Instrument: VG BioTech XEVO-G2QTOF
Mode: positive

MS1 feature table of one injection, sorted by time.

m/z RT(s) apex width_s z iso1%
658.509 652 3.4e2 4 1 34
614.486 652 3.5e2 2 - -
85.078 653 5.9e2 0 - -
553.431 653 3.0e2 4 - -
421.346 653 3.7e2 1 - -
482.404 653 4.1e2 1 - -
570.455 653 5.6e2 1 1 26
445.121 653 4.3e2 2 1 37
265.254 653 4.6e2 3 - -
503.339 653 3.9e2 2 - -
171.149 653 5.3e2 3 - -
466.404 653 3.5e2 1 - -
227.200 653 3.4e2 6 - -
223.067 653 3.3e2 1 - -
702.540 653 3.9e2 3 1 59
927.249 653 3.4e2 1 - -
255.234 653 6.2e2 3 - -
153.127 653 5.5e2 5 - -
591.389 653 4.3e2 1 - -
509.404 653 3.5e2 0 - -
97.102 653 3.4e2 1 - -
299.259 654 4.0e2 1 - -
767.498 654 3.3e2 2 - -
282.253 654 4.1e2 0 - -
297.244 654 6.4e2 4 - -
354.415 654 3.9e2 1 - -
767.490 654 4.6e2 2 - -
746.567 654 4.0e2 4 - -
449.112 654 3.8e2 1 - -
265.250 654 3.6e2 3 - -
354.407 654 5.7e2 5 - -
299.256 654 3.4e2 3 - -
465.378 654 4.7e2 5 - -
482.407 654 6.7e2 4 1 11
547.363 654 6.1e2 4 - -
421.359 654 4.8e2 2 1 38
482.400 654 5.5e2 3 1 14
102.130 654 3.7e2 2 - -
378.337 654 3.3e2 2 - -
790.589 654 3.1e2 3 - -
658.519 656 4.5e2 2 - -
297.240 656 6.8e2 4 - -
614.492 656 4.4e2 2 - -
415.275 656 4.1e2 2 - -
249.257 656 7.6e2 5 - -
658.508 656 6.5e2 3 - -
279.233 656 6.5e2 2 - -
723.464 656 4.7e2 3 - -
438.380 656 3.8e2 2 - -
724.479 656 3.1e2 2 - -
235.204 656 3.0e2 2 - -
614.484 656 6.9e2 4 1 33
702.534 656 5.0e2 4 - -
333.300 656 6.8e2 3 - -
422.383 656 6.3e2 3 - -
679.444 656 4.9e2 5 - -
124.085 656 3.3e2 2 - -
373.261 656 3.0e2 4 - -
570.453 656 6.0e2 3 - -
109.100 656 3.6e2 6 - -
421.353 656 5.9e2 1 - -
371.253 656 4.4e2 1 - -
636.420 657 3.4e2 1 - -
591.394 657 5.0e2 3 - -
297.249 657 4.9e2 1 - -
282.277 657 3.5e2 1 - -
438.381 657 5.6e2 1 1 21
293.211 657 3.0e2 2 - -
635.416 657 6.8e2 4 - -
255.230 657 6.1e2 1 - -
268.081 657 4.7e2 5 - -
187.125 657 3.2e2 1 - -
171.147 657 6.6e2 4 - -
241.216 657 3.9e2 1 - -
526.433 657 8.5e2 4 1 32
679.434 657 4.4e2 4 - -
746.558 657 4.3e2 2 - -
591.382 658 4.9e2 1 - -
255.233 658 4.7e2 3 - -
510.436 658 3.9e2 1 - -
249.257 658 5.8e2 2 - -
503.347 658 3.5e2 1 - -
236.145 658 3.1e2 2 - -
279.229 658 4.7e2 3 - -
503.331 658 7.9e2 4 - -
547.370 658 6.0e2 1 - -
284.272 658 4.6e2 1 - -
295.219 658 3.1e2 1 - -
598.638 658 5.4e2 1 - -
421.352 658 5.5e2 3 - -
614.493 658 4.8e2 1 - -
438.376 658 4.4e2 1 - -
415.283 658 5.2e2 5 - -
459.307 659 5.9e2 3 - -
547.356 659 5.5e2 2 - -
591.395 659 3.6e2 2 - -
549.182 659 3.5e2 2 - -
352.324 659 4.5e2 1 - -
595.289 659 3.3e2 3 - -
279.232 659 4.8e2 2 - -
394.353 659 4.2e2 2 - -
333.303 659 3.9e2 1 - -
130.158 659 3.8e2 3 - -
598.629 659 6.4e2 1 1 46
391.283 659 4.4e2 3 1 30
679.449 659 3.9e2 2 - -
702.535 659 3.8e2 1 1 45
251.183 659 3.5e2 3 - -
627.676 659 3.3e2 1 - -
110.020 659 3.1e2 2 - -
927.241 659 3.3e2 2 - -
223.986 659 3.3e2 1 - -
354.412 659 5.1e2 2 - -
421.346 659 5.0e2 1 - -
415.286 659 4.6e2 0 - -
595.277 659 3.4e2 2 - -
526.424 659 7.0e2 2 - -
549.169 659 4.1e2 1 - -
124.085 659 4.1e2 3 - -
170.098 659 3.2e2 1 - -
626.670 660 7.6e2 1 - -
547.366 660 5.6e2 1 - -
179.069 660 4.5e2 2 - -
151.096 660 3.9e2 2 - -
187.127 660 3.7e2 1 - -
459.313 660 5.1e2 1 - -
378.328 660 3.4e2 1 - -
415.280 660 5.7e2 1 - -
371.256 660 4.8e2 1 - -
279.231 660 4.6e2 2 - -
295.224 660 4.2e2 3 - -
333.298 660 4.4e2 3 - -
459.299 660 4.6e2 1 - -
207.161 660 4.5e2 1 - -
570.449 660 3.6e2 2 - -
282.248 660 3.1e2 1 - -
354.408 660 5.1e2 3 - -
778.269 660 7.1e2 1 - -
352.326 660 4.3e2 1 - -
293.210 660 3.1e2 1 - -
390.315 660 5.1e2 0 - -
710.214 660 4.4e2 1 - -
614.491 660 3.8e2 1 - -
297.244 660 3.4e2 1 - -
195.123 660 3.1e2 1 - -
702.540 661 4.5e2 1 - -
189.961 661 3.1e2 1 - -
723.486 661 3.6e2 1 - -
245.115 661 3.3e2 2 - -
104.109 661 3.9e2 1 - -
547.376 661 3.7e2 2 - -
371.248 661 3.2e2 1 1 37
297.241 661 5.9e2 1 - -
570.455 661 4.8e2 1 - -
658.508 661 3.3e2 0 - -
738.234 661 4.9e2 1 - -
694.175 661 5.9e2 1 - -
352.319 661 4.3e2 1 - -
702.530 661 3.6e2 2 - -
694.197 661 3.6e2 1 - -
732.144 661 3.3e2 2 - -
752.220 661 3.3e2 2 - -
279.094 661 3.1e2 1 - -
763.236 661 7.9e2 2 1 39
658.516 661 4.0e2 0 - -
279.233 661 4.0e2 2 - -
459.316 662 3.7e2 3 - -
268.079 662 3.6e2 0 - -
778.237 662 3.9e2 1 - -
547.365 662 3.3e2 1 - -
390.309 662 3.0e2 1 - -
795.247 662 6.0e2 2 - -
170.095 662 4.8e2 3 - -
679.437 662 3.6e2 1 - -
136.021 662 3.6e2 4 - -
626.667 662 4.6e2 2 1 49
614.486 662 3.2e2 1 1 54
171.139 662 4.3e2 1 - -
187.126 662 4.2e2 2 - -
315.252 662 3.6e2 2 - -
207.159 662 5.6e2 4 - -
441.263 663 3.2e2 2 - -
526.432 663 4.1e2 4 - -
293.211 663 3.9e2 1 - -
482.404 663 3.6e2 3 - -
563.195 663 3.7e2 1 - -
340.344 663 4.2e2 2 - -
591.395 663 3.6e2 1 - -
658.500 663 3.7e2 2 - -
153.138 663 5.5e2 2 - -
236.143 663 5.3e2 2 - -
542.266 663 3.7e2 1 - -
614.480 663 3.7e2 1 - -
279.233 664 4.6e2 4 - -
285.222 664 4.0e2 2 - -
777.260 664 4.5e2 0 - -
187.125 664 4.1e2 2 - -
102.071 664 3.1e2 1 - -
170.094 664 4.0e2 1 - -
297.247 664 3.2e2 1 - -
611.320 664 5.2e2 2 - -
794.233 664 4.3e2 1 - -
391.281 664 4.3e2 1 - -
315.252 664 4.3e2 1 - -
245.112 664 3.1e2 2 - -
354.411 664 5.7e2 2 - -
102.075 664 4.5e2 3 - -
459.309 664 3.0e2 1 - -
503.333 664 3.5e2 1 - -
130.159 665 5.2e2 5 - -
268.086 665 3.3e2 0 - -
777.263 665 3.2e2 1 - -
251.186 665 3.9e2 2 - -
79.021 665 5.8e2 1 - -
242.285 665 4.2e2 1 - -
271.278 665 5.8e2 1 - -
611.306 665 3.6e2 1 - -
620.254 666 6.7e2 1 - -
295.225 666 3.0e2 2 - -
622.268 666 4.4e2 1 1 46
354.407 666 4.0e2 1 - -
254.152 666 3.8e2 1 - -
182.193 666 3.1e2 1 - -
251.189 666 3.5e2 3 - -
236.142 666 4.7e2 1 - -
235.177 666 3.2e2 2 - -
626.666 666 3.5e2 1 - -
297.245 667 3.8e2 1 - -
794.236 667 3.5e2 1 - -
570.451 667 3.4e2 0 - -
635.420 667 3.7e2 1 - -
149.020 667 4.7e2 1 - -
622.295 667 3.6e2 1 - -
265.260 667 3.2e2 1 - -
191.962 667 3.5e2 1 - -
293.210 667 3.3e2 1 - -
170.097 667 4.0e2 2 - -
245.114 668 4.0e2 0 - -
242.285 668 4.5e2 1 - -
611.320 668 4.1e2 1 - -
284.293 668 4.6e2 2 - -
236.145 668 5.1e2 1 - -
371.101 668 3.4e2 2 - -
270.284 668 4.3e2 1 - -
265.251 668 3.5e2 1 - -
151.098 668 3.5e2 1 - -
182.190 668 3.1e2 3 - -
254.156 668 4.2e2 3 - -
256.267 668 3.4e2 1 - -
354.339 669 6.5e2 3 - -
391.291 669 4.6e2 0 - -
191.959 669 3.4e2 2 - -
354.412 669 5.4e2 1 - -
251.189 669 4.2e2 2 - -
236.141 669 5.6e2 2 - -
336.330 669 4.7e2 1 - -
270.282 670 4.2e2 1 - -
338.352 670 3.4e2 1 - -
336.323 670 5.4e2 2 - -
338.345 670 7.0e2 2 - -
142.100 670 5.2e2 1 - -
391.280 670 3.5e2 2 - -
283.268 670 3.6e2 2 - -
592.272 670 4.8e2 0 - -
235.180 670 4.7e2 4 - -
309.228 670 3.1e2 1 - -
207.159 670 7.7e2 1 - -
354.407 671 5.5e2 1 - -
235.182 671 5.3e2 1 - -
189.959 671 3.2e2 2 - -
338.341 671 6.8e2 1 - -
693.461 671 3.2e2 1 - -
281.245 671 4.1e2 1 - -
256.262 671 3.3e2 1 - -
793.250 671 3.3e2 1 - -
130.159 671 6.9e2 5 - -
354.410 671 5.7e2 1 - -
173.133 671 3.4e2 2 - -
251.184 672 3.4e2 1 - -
226.180 672 7.1e2 2 - -
228.196 672 4.8e2 1 - -
182.191 672 3.6e2 1 - -
242.285 672 3.1e2 1 - -
130.161 672 5.2e2 1 - -
595.284 672 3.4e2 2 - -
207.154 672 4.6e2 1 - -
391.286 672 4.0e2 1 - -
242.281 672 4.1e2 1 - -
256.269 672 3.2e2 1 - -
254.161 672 3.4e2 1 - -
605.410 672 3.2e2 3 1 31
272.283 673 5.2e2 1 - -
628.508 673 3.6e2 1 - -
289.143 673 3.5e2 1 - -
235.183 673 3.2e2 1 - -
272.278 673 5.6e2 1 - -
672.530 673 3.6e2 1 - -
281.245 673 3.3e2 1 - -
270.279 673 3.9e2 2 - -
540.457 673 3.6e2 1 1 32
187.127 673 3.4e2 2 - -
496.418 674 3.2e2 2 - -
153.131 674 4.6e2 1 - -
517.353 674 3.7e2 1 - -
242.285 674 3.3e2 1 - -
540.440 674 3.2e2 1 - -
561.379 674 3.7e2 3 - -
153.139 674 7.3e2 5 - -
473.322 674 5.1e2 2 - -
525.229 674 3.3e2 1 - -
354.418 674 3.5e2 1 - -
236.964 674 3.1e2 2 - -
235.182 674 6.6e2 1 - -
540.450 675 3.4e2 3 - -
473.314 675 3.4e2 1 - -
228.196 675 4.9e2 1 - -
245.116 675 4.2e2 3 - -
142.097 675 3.9e2 4 - -
189.960 675 3.4e2 3 - -
281.247 675 3.7e2 1 - -
289.141 675 4.9e2 2 - -
142.095 675 4.5e2 1 - -
525.227 676 3.4e2 1 - -
254.155 676 4.9e2 3 - -
207.161 676 5.7e2 9 - -
245.112 676 4.1e2 1 - -
391.287 676 3.2e2 2 - -
124.085 676 4.1e2 1 - -
149.025 677 3.9e2 1 - -
391.287 677 3.5e2 1 - -
335.198 677 3.1e2 2 - -
235.180 678 3.9e2 3 - -
422.316 678 6.0e2 1 - -
102.075 678 3.7e2 1 - -
235.177 678 3.7e2 1 - -
242.285 678 3.4e2 3 - -
254.157 678 3.0e2 1 - -
525.225 678 3.6e2 2 - -
235.181 679 3.3e2 1 - -
236.963 679 4.0e2 4 - -
111.020 679 3.4e2 1 - -
354.407 679 4.9e2 2 - -
251.188 680 3.9e2 3 - -
234.964 680 3.7e2 2 - -
245.116 680 6.3e2 2 - -
354.412 680 5.2e2 4 - -
349.176 680 3.2e2 2 - -
169.086 680 3.0e2 1 - -
142.098 680 3.9e2 1 - -
279.095 680 3.5e2 1 - -
235.180 681 4.2e2 2 - -
367.193 681 3.9e2 1 - -
251.184 681 3.4e2 1 - -
149.024 681 3.3e2 1 - -
245.116 682 4.6e2 1 - -
335.201 682 3.4e2 2 - -
242.287 682 3.2e2 1 - -
111.091 682 3.1e2 3 - -
171.150 682 7.7e2 2 - -
207.156 682 3.8e2 1 - -
254.155 682 4.7e2 6 - -
234.962 682 4.0e2 2 - -
251.186 682 3.8e2 1 - -
525.231 682 4.1e2 3 - -
142.099 682 4.4e2 2 - -
422.307 682 4.6e2 3 - -
289.141 682 5.2e2 2 - -
207.160 683 3.9e2 3 - -
236.963 683 3.7e2 3 - -
351.195 683 3.4e2 2 - -
236.144 683 6.6e2 8 - -
149.022 683 3.1e2 1 - -
242.289 683 3.3e2 1 - -
339.345 683 3.9e2 2 - -
289.149 683 4.5e2 1 - -
354.411 684 6.3e2 5 - -
279.093 684 3.0e2 2 - -
234.966 684 4.1e2 2 - -
335.201 684 3.6e2 1 - -
284.330 684 3.0e2 6 - -
236.960 684 3.2e2 1 - -
182.192 684 3.1e2 4 - -
606.285 684 4.7e2 1 - -
251.188 684 3.4e2 0 - -
79.022 685 4.9e2 4 - -
245.115 685 7.6e2 5 1 18
525.223 685 4.4e2 2 - -
339.349 685 3.0e2 3 - -
124.087 687 7.3e2 2 - -
335.200 687 4.1e2 4 - -
289.143 687 5.8e2 7 - -
422.299 687 3.6e2 3 - -
367.189 687 3.1e2 2 - -
251.186 687 3.8e2 1 - -
207.162 688 3.4e2 1 - -
351.190 688 3.4e2 4 - -
236.965 688 4.3e2 2 - -
569.364 688 3.6e2 0 - -
354.405 688 4.6e2 2 - -
254.154 688 3.9e2 4 - -
